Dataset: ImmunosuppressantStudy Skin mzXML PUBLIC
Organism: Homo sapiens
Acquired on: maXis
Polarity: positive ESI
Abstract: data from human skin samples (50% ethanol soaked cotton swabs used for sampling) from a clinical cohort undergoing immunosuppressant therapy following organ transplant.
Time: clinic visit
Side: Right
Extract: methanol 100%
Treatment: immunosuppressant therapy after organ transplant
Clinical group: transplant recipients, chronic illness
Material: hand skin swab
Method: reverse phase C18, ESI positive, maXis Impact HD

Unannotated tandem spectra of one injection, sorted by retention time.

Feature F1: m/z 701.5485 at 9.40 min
701.5507 (999), 175.1338 (32), 173.1521 (32), 698.4793 (30), 371.2411 (29), 699.4872 (22), 231.1924 (18), 698.9875 (18), 319.1862 (15), 576.4911 (14), 313.1932 (14), 131.0339 (13), 115.1113 (12), 447.2776 (12), 115.0746 (12), 347.2176 (12), 391.2447 (12), 679.4575 (12), 117.0909 (11), 272.1961 (11), 429.2812 (11), 621.4531 (11)

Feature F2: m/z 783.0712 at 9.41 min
173.1541 (999), 115.1118 (716), 231.1956 (544), 233.1736 (327), 117.0918 (311), 369.2610 (254), 429.2833 (254), 214.1568 (220), 485.3407 (214), 371.2392 (204), 487.3224 (160), 347.2795 (158), 503.3544 (151), 174.1568 (137), 175.1308 (128), 387.2723 (128), 289.2354 (116), 501.2791 (114), 311.2176 (110), 427.3023 (110), 601.4335 (107), 780.5961 (106)

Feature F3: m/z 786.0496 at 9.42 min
786.0509 (999), 173.1545 (84), 231.1961 (65), 429.2816 (39), 311.2193 (39), 115.1116 (34), 369.2644 (27), 487.3329 (25), 501.2753 (23), 174.1587 (23), 117.0931 (18), 371.2419 (18), 255.1559 (17), 783.5596 (17), 387.2708 (15), 185.1323 (15), 175.1296 (14), 659.4711 (14), 601.4297 (14), 738.5054 (13), 445.3120 (13), 289.2375 (12)

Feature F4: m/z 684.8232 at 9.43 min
401.2284 (999), 173.1534 (825), 115.1122 (541), 411.3585 (452), 175.1329 (405), 117.0910 (400), 217.1224 (352), 249.1103 (310), 402.2307 (305), 251.1871 (279), 431.2764 (279), 445.3102 (279), 347.2787 (263), 375.2145 (258), 485.3376 (258), 680.4556 (252), 582.3866 (247), 153.0880 (242)

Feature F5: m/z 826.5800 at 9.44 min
822.5693 (999), 822.9004 (922), 823.2361 (900), 823.5663 (781), 823.9049 (263), 822.2406 (147), 826.5891 (139), 255.2341 (125), 824.5850 (82), 283.2625 (76), 824.2392 (68), 133.0887 (59), 563.3732 (58), 368.4291 (57), 378.7639 (57), 415.2068 (57), 807.4669 (57), 824.6460 (57), 569.3448 (56), 467.3030 (55), 824.9861 (55), 505.3048 (52)

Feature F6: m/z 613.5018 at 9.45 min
613.5020 (999), 611.4788 (26), 331.2089 (20), 611.4919 (17), 438.2931 (16), 327.1927 (15), 611.8937 (15), 389.2473 (13), 87.0451 (12), 299.1517 (12), 125.0996 (11), 459.3087 (11), 141.0910 (10), 300.1611 (10), 317.1718 (10), 492.6626 (10), 91.0561 (10), 181.1171 (10), 233.1814 (10), 420.7806 (10), 231.0970 (10), 329.9715 (10)

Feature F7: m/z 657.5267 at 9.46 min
657.5214 (999), 345.2044 (600), 375.2458 (160), 655.4957 (137), 654.9405 (116), 403.2423 (101), 655.5544 (101), 195.1005 (99), 317.1752 (97), 273.1565 (89), 346.2083 (89), 360.2264 (87), 506.3484 (85), 417.2423 (82), 467.2341 (82), 398.2711 (78), 612.4059 (78), 255.1163 (76), 265.1466 (76), 370.2700 (76), 343.1781 (74), 139.0777 (72)

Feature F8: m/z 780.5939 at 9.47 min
173.1538 (999), 231.1956 (384), 115.1119 (372), 117.0909 (238), 233.1752 (217), 429.2819 (180), 371.2424 (169), 185.1345 (156), 174.1575 (144), 311.2191 (135), 289.2371 (132), 175.1327 (128), 369.2594 (115), 249.2064 (97), 485.3445 (85), 445.3116 (84), 387.2715 (83), 717.5096 (82), 778.5795 (81), 255.1564 (79), 291.2164 (77), 427.3037 (76)

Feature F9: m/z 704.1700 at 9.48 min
173.1532 (999), 702.5092 (549), 185.1346 (484), 115.1127 (464), 231.1951 (461), 543.3862 (379), 701.5074 (359), 175.1316 (342), 369.2583 (318), 419.2389 (305), 447.2843 (295), 679.4606 (291), 174.1570 (281), 255.1565 (281), 371.2412 (278), 389.2493 (254), 698.4814 (230), 700.6053 (230), 117.0930 (210), 214.1562 (207), 554.3716 (207)

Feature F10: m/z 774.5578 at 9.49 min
173.1539 (999), 117.0928 (307), 231.1945 (289), 115.1123 (266), 429.2826 (200), 369.2635 (196), 311.2200 (168), 233.1733 (167), 774.5615 (167), 485.3473 (147), 371.2395 (134), 175.1333 (133), 487.3262 (131), 771.5626 (131), 289.2348 (125), 313.1982 (118), 427.3039 (110), 659.4743 (96), 174.1560 (81), 503.3531 (79), 291.2238 (77), 430.2823 (77)

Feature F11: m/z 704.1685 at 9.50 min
173.1526 (999), 702.5347 (527), 701.5023 (515), 175.1348 (366), 115.1103 (326), 347.2240 (316), 679.4599 (264), 369.2567 (248), 645.4519 (245), 379.2564 (242), 283.2609 (226), 117.0932 (223), 311.2179 (223), 289.2371 (192), 447.2741 (189), 488.3271 (183), 153.0943 (177), 185.1325 (177), 387.2667 (177), 445.3107 (177), 547.3644 (177)

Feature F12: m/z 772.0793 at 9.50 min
173.1534 (999), 115.1117 (525), 231.1942 (375), 117.0917 (254), 233.1773 (195), 429.2831 (180), 255.1565 (169), 371.2389 (169), 175.1338 (162), 769.5665 (156), 308.2458 (141), 485.3441 (136), 369.2621 (134), 232.2027 (126), 487.3157 (124), 770.5727 (124), 387.2903 (123), 657.4899 (119), 445.3068 (104), 543.3802 (102), 483.3686 (100), 291.2147 (97)

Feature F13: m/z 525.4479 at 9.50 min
525.4465 (999), 523.4321 (684), 307.7809 (114), 495.3483 (112), 523.5964 (104), 213.9762 (97), 335.1938 (94), 252.9828 (92), 292.1613 (92), 419.3186 (92), 111.1152 (89), 253.9339 (89), 248.1096 (84), 259.1714 (81), 503.3539 (81), 127.0753 (76), 267.1376 (76), 311.2881 (76), 435.1739 (76), 181.0886 (74), 523.3707 (71), 323.1368 (66)

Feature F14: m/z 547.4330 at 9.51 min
263.1614 (999), 264.1644 (251), 547.4315 (173)

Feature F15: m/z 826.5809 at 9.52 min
823.2328 (999), 822.8984 (985), 822.5654 (827), 823.5655 (432), 823.9084 (198), 822.2269 (189), 101.0717 (78), 824.5677 (77), 347.2258 (65), 417.3268 (60), 541.3335 (57), 169.0318 (56), 299.0683 (56), 385.9396 (56), 566.0363 (56), 441.2490 (54), 578.6183 (54), 822.3774 (54), 513.3102 (53), 786.0439 (53), 818.1274 (51), 823.7363 (51)

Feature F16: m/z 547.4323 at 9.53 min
263.1612 (999), 264.1647 (190), 547.4297 (166)

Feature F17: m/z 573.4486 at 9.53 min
233.1142 (999), 263.1614 (972), 291.1911 (606), 573.4444 (509), 234.1190 (179), 264.1624 (153), 261.1470 (150), 233.0749 (131), 289.1738 (114), 217.0869 (109), 233.0319 (99), 262.1485 (97), 281.1682 (92), 295.8250 (92), 352.1825 (87), 227.2137 (85), 351.2115 (85), 231.0813 (82), 571.4204 (82), 135.1140 (80), 149.0557 (80), 107.0904 (78)

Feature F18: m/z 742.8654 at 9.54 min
173.1537 (999), 231.1963 (523), 487.3201 (425), 115.1139 (303), 289.2340 (280), 214.1544 (272), 117.0912 (266), 387.2702 (266), 429.2801 (263), 417.2201 (229), 740.4879 (229), 369.2681 (226), 371.2384 (224), 365.3005 (207), 740.5521 (207), 740.9952 (192), 738.5099 (184), 485.3471 (167), 311.2968 (164), 233.1183 (161), 232.1936 (159), 573.4429 (159)

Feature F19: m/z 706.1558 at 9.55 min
706.1550 (999), 173.1537 (290), 231.1950 (153), 703.5134 (123), 704.5161 (115), 117.0918 (113), 429.2814 (101), 369.2596 (93), 379.2564 (93), 679.4586 (87), 115.1108 (82), 387.2726 (73), 363.2511 (70), 485.3439 (69), 437.3034 (64), 243.1758 (60), 486.3396 (58), 371.2443 (58), 487.3225 (56), 289.2401 (55), 601.4178 (54)

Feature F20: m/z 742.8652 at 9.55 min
173.1527 (999), 117.0910 (424), 371.2354 (405), 115.1128 (377), 740.5012 (366), 485.3458 (329), 740.9927 (318), 231.1933 (276), 430.2829 (265), 445.3092 (265), 370.2635 (262), 311.2175 (243), 369.2551 (243), 233.1733 (234), 289.2383 (226), 313.2023 (204), 283.2663 (198), 174.1555 (193), 679.4658 (181), 272.1976 (176), 429.2737 (176), 116.1161 (173)

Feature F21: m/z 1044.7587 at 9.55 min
173.1536 (999), 1044.7581 (500), 231.1946 (429), 115.1119 (341), 175.1333 (267), 174.1589 (251), 185.1333 (243), 429.2824 (221), 487.3237 (221), 214.1539 (199), 233.1749 (183), 365.2870 (142), 117.0897 (140), 387.2697 (130), 659.4658 (130), 215.1545 (128), 291.2262 (124), 299.0566 (122), 249.1993 (120), 289.2366 (120), 118.0962 (118), 307.2449 (112)

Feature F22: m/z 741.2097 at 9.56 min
173.1540 (999), 117.0913 (461), 283.2617 (420), 231.1960 (407), 115.1108 (379), 233.1764 (368), 387.2611 (355), 255.2290 (327), 371.2366 (281), 175.1314 (276), 227.1955 (237), 372.2423 (224), 411.3690 (224), 737.4979 (224), 429.2744 (221), 739.5063 (211), 243.1698 (201), 214.1556 (196), 189.1495 (188), 427.2946 (183), 445.3082 (178), 503.3605 (167)

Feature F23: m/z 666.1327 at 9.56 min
117.0905 (999), 385.2331 (833), 293.1771 (726), 621.4146 (711), 505.3351 (696), 390.2531 (651), 175.1303 (636), 545.3753 (583), 233.1736 (568), 554.3710 (568), 467.3053 (553), 612.9106 (553), 663.4971 (553), 389.2514 (545), 87.0472 (522), 664.4918 (469), 331.2082 (454), 525.3490 (424), 641.4066 (424), 311.2893 (416), 255.1525 (409), 342.7203 (394)

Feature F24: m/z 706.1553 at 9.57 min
706.1558 (999), 173.1527 (319), 115.1133 (122), 231.1942 (115), 703.5137 (97), 371.2386 (87), 214.1533 (87), 429.2825 (87), 487.3239 (85), 117.0909 (76), 387.2678 (73), 311.2153 (71), 679.4542 (65), 379.2629 (65), 243.1763 (64), 369.2551 (64), 704.5115 (57), 408.2784 (56)

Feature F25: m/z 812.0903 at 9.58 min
173.1540 (999), 810.5846 (601), 233.1741 (557), 231.1928 (552), 117.0903 (459), 679.4641 (402), 429.2822 (398), 447.2876 (277), 795.5351 (275), 812.0866 (265), 347.2758 (253), 467.2998 (233), 115.1129 (228), 255.1567 (228), 369.2629 (218), 554.8688 (211), 175.1318 (206), 809.5850 (206), 185.1325 (199), 289.2372 (194), 621.4172 (189), 108.0885 (187)

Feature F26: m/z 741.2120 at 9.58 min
173.1537 (999), 117.0922 (382), 115.1126 (344), 231.1929 (298), 429.2797 (271), 233.1740 (269), 175.1309 (201), 486.8263 (166), 371.2380 (153), 487.3247 (151), 739.5115 (151), 311.2202 (145), 174.1557 (143), 737.5052 (138), 283.2617 (128), 379.2563 (117), 87.0468 (115), 166.0751 (115), 313.1937 (115), 641.4321 (111)

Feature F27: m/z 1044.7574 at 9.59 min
173.1541 (999), 231.1945 (432), 115.1119 (298), 214.1545 (267), 1044.7554 (252), 233.1742 (239), 174.1564 (217), 117.0930 (197), 289.2304 (167), 175.1329 (143), 291.2163 (133), 272.1952 (123), 243.1783 (121), 185.1342 (106), 487.3221 (97), 429.2822 (91), 369.2651 (89), 307.2472 (87), 232.1958 (83), 387.2688 (81), 427.3022 (79), 1042.2815 (79)

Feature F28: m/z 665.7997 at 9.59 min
385.2305 (999), 313.1953 (572), 389.2459 (494), 447.2896 (484), 621.4157 (437), 175.1327 (432), 505.3317 (432), 438.2782 (421), 525.3577 (395), 233.1738 (375), 663.5001 (349), 496.3276 (338), 612.9070 (333), 255.1544 (317), 487.3221 (312), 215.1429 (307), 87.0439 (297), 117.0906 (286), 209.1150 (286), 331.2114 (281), 603.3926 (281), 123.1173 (276)

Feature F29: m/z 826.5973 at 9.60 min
822.9020 (999), 823.2360 (879), 822.5662 (838), 823.5680 (575), 823.9101 (330), 822.2282 (246), 826.5860 (134), 824.6031 (123), 824.5718 (98), 267.1186 (92), 825.0270 (80), 823.0288 (76), 209.1273 (71), 478.2937 (66), 228.9555 (65), 754.8870 (65), 389.1945 (63), 691.5622 (63), 127.0800 (62), 573.3718 (62), 824.9502 (62), 283.2600 (60)

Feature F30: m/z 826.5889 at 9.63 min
822.9030 (999), 823.2375 (864), 822.5657 (784), 823.5705 (351), 824.5490 (156), 822.2343 (148), 823.9064 (137), 569.3408 (98), 573.3623 (94), 824.3492 (81), 824.6143 (81), 283.1730 (78), 283.2571 (78), 824.0551 (73), 822.7497 (70), 824.9938 (68), 485.4270 (67), 111.1196 (65), 819.5027 (65), 775.2896 (64), 824.6728 (64), 292.2368 (62)

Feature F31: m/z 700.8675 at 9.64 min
173.1544 (999), 117.0924 (523), 429.2847 (330), 174.1579 (309), 115.1118 (305), 231.1942 (300), 233.1744 (271), 175.1340 (265), 371.2400 (192), 545.3743 (182), 369.2615 (177), 427.3026 (169), 487.3241 (150), 255.1561 (148), 214.1560 (145), 621.4185 (135), 679.4603 (133), 563.3732 (132), 543.3906 (120), 350.2342 (110), 553.8710 (108), 311.2182 (107)

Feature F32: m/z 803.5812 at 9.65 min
173.1551 (999), 801.5843 (683), 115.1112 (426), 803.5895 (402), 233.1756 (297), 175.1317 (260), 117.0911 (234), 231.1945 (173), 371.2386 (157), 705.8223 (154), 174.1562 (150), 369.2582 (150), 445.2696 (150), 429.2793 (147), 387.2689 (145), 489.2752 (136), 159.1358 (131), 488.3233 (131), 115.0754 (129), 312.2171 (129), 517.3505 (129), 543.3845 (129)

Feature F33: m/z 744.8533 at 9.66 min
744.8530 (999), 173.1530 (384), 115.1115 (197), 231.1948 (157), 174.1561 (144), 371.2459 (100), 157.1221 (95), 737.4997 (94), 742.5613 (86), 369.2613 (84), 487.3207 (80), 214.1556 (78), 312.2241 (69), 437.2986 (69), 741.5680 (69), 445.3175 (66), 311.2227 (64), 679.4556 (64), 272.1996 (63), 185.1342 (61), 544.8876 (59), 660.4923 (58)

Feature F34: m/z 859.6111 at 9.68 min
505.3340 (999), 467.3101 (878), 853.5868 (834), 447.2927 (798), 496.3332 (776), 409.2666 (773), 438.2903 (757), 117.0917 (674), 795.5504 (674), 525.3514 (658), 554.3751 (633), 389.2525 (630), 679.4651 (617), 186.1254 (589), 563.3795 (589), 583.3926 (583), 233.1736 (542), 621.4241 (534), 641.4333 (493), 380.2481 (490), 175.1331 (487), 496.8289 (487)

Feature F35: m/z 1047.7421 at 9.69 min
1047.7417 (999), 173.1528 (395), 231.1956 (218), 1045.2791 (204), 1044.7570 (185), 115.1134 (140), 214.1584 (114), 371.2404 (100), 1045.7594 (98), 117.0922 (96), 174.1591 (92), 429.2859 (90), 175.1342 (89), 185.1359 (80), 1044.2582 (80), 369.2623 (78), 347.2808 (76), 233.1754 (74), 272.2001 (71), 313.1985 (67), 445.3202 (61), 430.2873 (55)

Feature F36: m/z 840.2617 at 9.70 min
175.1352 (999), 554.3713 (815), 409.2645 (802), 438.2868 (712), 117.0910 (656), 447.2916 (656), 525.3516 (630), 641.4406 (613), 679.4602 (609), 621.4167 (604), 505.3325 (575), 371.2378 (558), 563.3753 (532), 795.5446 (515), 525.8564 (497), 438.7872 (493), 496.3358 (489), 496.8363 (489), 583.3958 (476), 233.1775 (463), 737.5059 (459), 467.3064 (442)

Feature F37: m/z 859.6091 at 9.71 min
467.3067 (999), 525.3510 (907), 389.2497 (879), 857.6080 (815), 467.8099 (758), 117.0920 (714), 438.2881 (666), 563.3832 (628), 447.2946 (602), 795.5463 (587), 554.3706 (574), 853.5859 (571), 233.1752 (552), 505.3340 (536), 496.3298 (514), 679.4578 (514), 496.8319 (469), 621.4213 (460), 313.2014 (425), 612.4141 (422), 670.4526 (422), 796.5468 (419)

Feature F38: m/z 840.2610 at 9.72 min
447.2935 (999), 737.4969 (899), 795.5425 (854), 467.3106 (846), 467.8127 (831), 496.3304 (831), 621.4163 (785), 157.1234 (723), 525.3503 (719), 115.0760 (670), 117.0918 (636), 409.2686 (636), 175.1320 (609), 679.4577 (570), 505.3345 (543), 563.3744 (528), 554.3721 (513), 796.5491 (498), 438.2911 (471), 371.2402 (459), 389.2515 (436), 583.3915 (436)

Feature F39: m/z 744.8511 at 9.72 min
744.8535 (999), 173.1528 (524), 231.1936 (158), 429.2812 (156), 233.1732 (146), 175.1328 (132), 214.1572 (102), 115.1126 (100), 243.1749 (92), 430.2789 (87), 369.2638 (85), 449.2723 (80), 371.2371 (78), 427.3063 (77), 433.2877 (77), 602.4177 (71), 289.2380 (67), 699.4742 (67)

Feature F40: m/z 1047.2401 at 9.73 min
1047.2396 (999), 173.1533 (396), 214.1587 (171), 231.1933 (147), 115.1124 (145), 1044.7617 (121), 1045.2646 (109), 117.0930 (96), 371.2414 (89), 185.1381 (87), 289.2337 (83), 233.1747 (77), 429.2833 (65), 311.2181 (57), 1044.2622 (54), 309.2792 (50), 232.2022 (49), 243.1775 (44), 159.1357 (44), 543.3817 (43), 272.2048 (41), 255.1553 (40)

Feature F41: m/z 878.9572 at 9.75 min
133.0858 (999), 525.3498 (857), 795.5502 (775), 438.2868 (703), 117.0929 (685), 505.3359 (662), 621.4174 (618), 583.3925 (614), 447.2910 (558), 679.4550 (558), 554.8779 (554), 612.9183 (554), 853.5869 (513), 554.3707 (498), 496.3263 (475), 612.4156 (464), 380.2463 (445), 670.4605 (441), 233.1743 (434), 448.2990 (400), 467.3086 (397), 737.5031 (397)

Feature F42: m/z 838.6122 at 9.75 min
737.4997 (999), 496.3298 (938), 583.3933 (855), 175.1350 (845), 117.0922 (732), 157.1237 (732), 679.4616 (713), 554.3713 (710), 612.9171 (678), 505.3317 (675), 621.4171 (668), 641.4319 (636), 467.3075 (614), 447.2914 (610), 496.8299 (585), 641.9373 (572), 233.1743 (569), 467.8085 (562), 738.5073 (507), 409.2643 (495), 563.3789 (495), 438.2881 (482)

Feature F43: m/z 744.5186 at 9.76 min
744.5218 (999), 173.1538 (333), 231.1973 (170), 429.2780 (110), 403.2480 (108), 741.5672 (99), 232.1980 (94), 371.2444 (92), 174.1588 (91), 742.5630 (91), 115.1135 (88), 679.4617 (81), 737.5008 (77), 487.3226 (73), 427.3032 (72), 289.2397 (71), 117.0922 (70), 175.1316 (66), 243.1727 (64), 311.2195 (63), 485.3464 (63), 269.2481 (61)

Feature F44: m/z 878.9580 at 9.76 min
467.3100 (999), 554.8752 (758), 409.2618 (724), 447.2956 (612), 233.1738 (589), 621.4202 (579), 133.0876 (566), 177.1128 (566), 438.2881 (562), 795.5471 (562), 496.8354 (542), 175.1333 (503), 737.5008 (500), 853.5897 (486), 525.3486 (480), 563.3738 (480), 679.4564 (470), 380.7480 (457), 389.2526 (453), 641.9396 (427), 554.3708 (423), 496.3318 (417)

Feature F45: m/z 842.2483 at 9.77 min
842.2483 (999), 525.3536 (289), 679.4634 (276), 554.3737 (251), 496.3349 (241), 737.5015 (236), 173.1539 (232), 389.2498 (230), 233.1756 (229), 467.3100 (223), 438.7884 (211), 447.2930 (205), 583.3956 (199), 795.5487 (198), 563.3771 (189), 438.2897 (180), 505.3373 (176), 380.2446 (174), 467.8105 (173), 175.1354 (171), 496.8304 (171), 409.7693 (170)

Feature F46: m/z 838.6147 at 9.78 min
175.1340 (999), 173.1541 (922), 447.2921 (866), 737.5043 (846), 233.1733 (770), 117.0925 (742), 409.2690 (703), 505.3343 (634), 389.2513 (629), 554.3731 (604), 563.3774 (602), 525.3492 (597), 679.4587 (582), 438.2851 (565), 795.5503 (550), 496.3300 (530), 409.7716 (501), 380.2457 (493), 583.3948 (483), 467.3096 (479), 583.8894 (469), 313.1958 (417)

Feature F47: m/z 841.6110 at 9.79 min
525.3464 (999), 173.1534 (984), 467.3091 (852), 438.2892 (837), 389.2499 (734), 496.3271 (734), 409.2673 (708), 795.5438 (669), 231.1940 (615), 679.4582 (611), 429.2834 (585), 583.3895 (565), 115.1116 (552), 467.8038 (546), 554.3729 (546), 371.2384 (526), 233.1749 (509), 505.3344 (494), 563.3727 (483), 438.7920 (475), 380.2450 (466), 621.4224 (451)

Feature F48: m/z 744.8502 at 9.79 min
744.8481 (999), 173.1536 (291), 115.1123 (181), 231.1967 (172), 214.1566 (140), 185.1327 (121), 117.0929 (117), 429.2772 (94), 311.2151 (92), 243.1763 (91), 175.1311 (88), 544.3873 (83), 741.5101 (81), 369.2577 (79), 403.2463 (79), 341.2259 (78), 457.3144 (78), 737.5014 (73)

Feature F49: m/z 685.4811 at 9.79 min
233.1736 (999), 683.5243 (896), 341.1906 (845), 467.3079 (751), 87.0462 (743), 679.4637 (726), 431.2790 (709), 447.2906 (683), 389.2470 (649), 438.2889 (632), 291.2159 (555), 505.3419 (538), 496.8316 (529), 417.2488 (512), 115.0808 (504), 496.3246 (495), 524.8462 (487), 351.7270 (461), 467.8033 (453), 215.1754 (444), 380.7374 (444), 438.7960 (435)

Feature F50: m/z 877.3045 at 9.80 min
496.3275 (999), 795.5422 (980), 447.2959 (893), 525.3489 (787), 117.0915 (754), 389.2486 (743), 853.5851 (732), 438.2852 (699), 467.3098 (673), 612.4099 (637), 563.3719 (578), 505.3302 (560), 115.0774 (531), 380.2440 (523), 233.1743 (498), 796.5538 (498), 409.2715 (494), 525.8535 (494), 175.1347 (490), 621.4156 (479), 699.4786 (479), 737.5012 (479)

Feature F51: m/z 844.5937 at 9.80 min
844.5928 (999), 841.9138 (720), 842.2480 (700), 841.5787 (449), 842.5818 (275), 173.1535 (261), 842.9160 (185), 231.1951 (93), 496.3250 (63), 447.2922 (59), 214.1532 (58), 409.7689 (57), 115.1116 (56), 429.2860 (55), 243.1766 (53), 409.2680 (53), 369.2574 (52), 389.2652 (50), 505.3345 (50), 380.7434 (49), 185.1380 (48), 272.1962 (48)

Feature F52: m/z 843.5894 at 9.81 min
843.5901 (999), 841.9134 (367), 841.5802 (265), 173.1542 (98), 496.3286 (69), 467.3061 (58), 231.1953 (55), 554.3687 (54), 612.4100 (53), 115.1119 (52), 525.3491 (52), 438.2872 (51), 185.1340 (45), 795.5507 (39), 496.8322 (39), 583.3905 (39), 409.7709 (37), 737.5014 (37), 380.2471 (37), 186.1223 (37), 429.2820 (37), 371.2381 (36)

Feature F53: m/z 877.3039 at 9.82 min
438.2868 (999), 447.2932 (938), 563.3759 (909), 117.0914 (872), 505.3339 (839), 679.4607 (835), 525.8552 (806), 737.4968 (785), 853.5838 (740), 621.4200 (703), 409.2658 (695), 233.1752 (691), 467.3106 (650), 496.3298 (579), 175.1343 (563), 843.5838 (551), 525.3508 (547), 115.0757 (539), 795.5424 (535), 177.1116 (522), 554.3726 (522), 157.1222 (518)

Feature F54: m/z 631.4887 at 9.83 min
347.2175 (999), 348.2206 (268), 631.4891 (234), 319.1906 (123), 345.2109 (90), 317.1719 (85), 554.3666 (74), 525.8364 (72), 621.4266 (72), 283.2609 (65), 563.3730 (63), 629.4716 (63), 412.3679 (57), 505.3259 (53), 117.0909 (52), 448.2931 (52), 467.8362 (47), 622.4238 (46), 227.2016 (45), 345.2266 (45), 349.2251 (45), 259.1714 (42)

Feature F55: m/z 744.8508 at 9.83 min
744.8484 (999), 173.1534 (294), 231.1953 (132), 371.2411 (121), 117.0914 (119), 185.1328 (107), 115.1140 (92), 429.2816 (92), 742.5842 (91), 437.8035 (89), 289.2325 (86), 545.3657 (86), 311.2230 (79), 485.3357 (79), 403.2456 (75), 603.4196 (75), 329.2320 (74), 408.2698 (69), 157.1244 (68), 233.1760 (67)

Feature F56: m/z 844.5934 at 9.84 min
844.5931 (999), 841.9124 (541), 842.2448 (481), 841.5759 (256), 173.1538 (224), 842.5824 (214), 842.9180 (132), 231.1940 (106), 115.1116 (50), 243.1758 (48), 214.1525 (46), 185.1349 (45), 427.3092 (44), 467.3102 (38), 233.1741 (38), 369.2599 (35), 255.1583 (33), 174.1561 (32), 291.2171 (32), 438.2884 (32), 445.3141 (31), 496.3291 (31)

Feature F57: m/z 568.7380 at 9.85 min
173.1525 (999), 371.2437 (676), 563.3784 (624), 173.1265 (583), 516.3582 (562), 387.2692 (551), 369.2660 (520), 117.0922 (448), 295.8983 (437), 451.2050 (416), 327.3036 (364), 546.3727 (364)

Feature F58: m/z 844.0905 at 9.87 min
844.0914 (999), 841.9122 (300), 842.2452 (209), 841.5790 (208), 842.5773 (131), 173.1530 (103), 115.1122 (61), 231.1972 (52), 185.1341 (40), 429.2818 (36), 214.1549 (35), 283.2625 (32), 438.2861 (31), 369.2606 (30), 467.3059 (30), 313.1986 (27), 554.3688 (27), 525.3538 (26), 467.8093 (26), 311.2192 (23), 554.8702 (23), 525.8505 (23)

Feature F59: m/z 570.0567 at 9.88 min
570.0535 (999), 173.1550 (292), 567.4944 (179), 427.3018 (104), 409.2824 (99), 371.2368 (91), 564.3867 (85), 369.2567 (81), 563.3805 (79), 379.2554 (77), 429.2896 (77), 487.3228 (77), 195.9673 (75), 436.9329 (71)

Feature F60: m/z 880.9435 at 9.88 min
880.9437 (999), 467.3067 (400), 496.3271 (354), 525.3506 (271), 409.2667 (264), 554.3706 (255), 554.8713 (245), 447.2872 (238), 583.3898 (234), 177.1126 (218), 583.8934 (202), 853.5836 (191), 380.2499 (189), 438.7845 (187), 438.2850 (184), 496.8277 (174), 117.0907 (168), 679.4573 (168), 175.1322 (166), 133.0856 (154), 612.4091 (152), 283.1761 (151)
